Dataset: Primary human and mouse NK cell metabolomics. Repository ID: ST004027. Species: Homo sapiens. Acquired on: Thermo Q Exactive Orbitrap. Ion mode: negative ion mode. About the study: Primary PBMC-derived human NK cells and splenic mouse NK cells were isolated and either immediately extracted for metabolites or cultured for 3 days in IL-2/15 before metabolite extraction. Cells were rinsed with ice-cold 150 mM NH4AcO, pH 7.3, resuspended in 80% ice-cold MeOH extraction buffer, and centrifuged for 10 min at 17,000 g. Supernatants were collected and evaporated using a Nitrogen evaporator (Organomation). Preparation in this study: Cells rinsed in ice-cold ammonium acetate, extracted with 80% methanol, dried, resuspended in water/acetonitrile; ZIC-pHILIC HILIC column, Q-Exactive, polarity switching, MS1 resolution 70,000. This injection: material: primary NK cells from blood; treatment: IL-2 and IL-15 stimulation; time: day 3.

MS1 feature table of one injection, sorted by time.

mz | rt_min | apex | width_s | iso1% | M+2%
198.935 | 11.45 | 9.7e3 | 42 | - | -
186.932 | 11.45 | 9.1e3 | 21 | - | -
278.925 | 11.45 | 8.8e3 | 38 | - | -
336.867 | 11.45 | 8.5e3 | 14 | - | -
338.893 | 11.45 | 8.3e3 | 24 | - | -
161.892 | 11.45 | 8.2e3 | 24 | - | -
272.882 | 11.50 | 1.7e5 | 51 | - | -
180.956 | 11.50 | 6.1e4 | 45 | 11 | 19
140.964 | 11.50 | 5.1e4 | 52 | - | -
222.913 | 11.50 | 4.8e4 | 48 | - | -
234.871 | 11.50 | 3.5e4 | 24 | - | -
204.912 | 11.50 | 2.8e4 | 72 | - | -
132.983 | 11.50 | 2.4e4 | 48 | - | -
148.960 | 11.50 | 2.2e4 | 52 | - | -
189.957 | 11.50 | 2.2e4 | 48 | - | -
312.010 | 11.50 | 2.2e4 | 55 | - | -
257.923 | 11.50 | 2.2e4 | 82 | - | -
312.900 | 11.50 | 1.9e4 | 35 | - | -
268.070 | 11.50 | 1.7e4 | 45 | - | -
134.959 | 11.50 | 1.6e4 | 35 | - | -
158.933 | 11.50 | 1.5e4 | 45 | - | -
350.859 | 11.50 | 1.4e4 | 45 | - | -
336.897 | 11.50 | 1.3e4 | 133 | - | -
194.938 | 11.50 | 1.3e4 | 65 | - | -
171.959 | 11.50 | 1.2e4 | 38 | - | -
198.922 | 11.50 | 1.1e4 | 38 | - | -
185.941 | 11.50 | 1.1e4 | 45 | - | -
134.971 | 11.50 | 1.0e4 | 25 | - | -
216.933 | 11.50 | 9.7e3 | 35 | - | -
290.028 | 11.50 | 9.0e3 | 42 | - | -
260.891 | 11.50 | 8.6e3 | 38 | - | -
184.966 | 11.50 | 8.4e3 | 21 | - | -
305.993 | 11.50 | 8.3e3 | 31 | - | -
216.852 | 11.50 | 8.2e3 | 18 | - | -
116.923 | 11.50 | 7.9e3 | 17 | - | -
122.966 | 11.56 | 9.3e4 | 75 | - | -
188.938 | 11.56 | 8.5e4 | 72 | - | -
162.959 | 11.56 | 6.1e4 | 48 | - | -
140.976 | 11.56 | 3.0e4 | 72 | - | -
206.948 | 11.56 | 1.6e4 | 65 | - | -
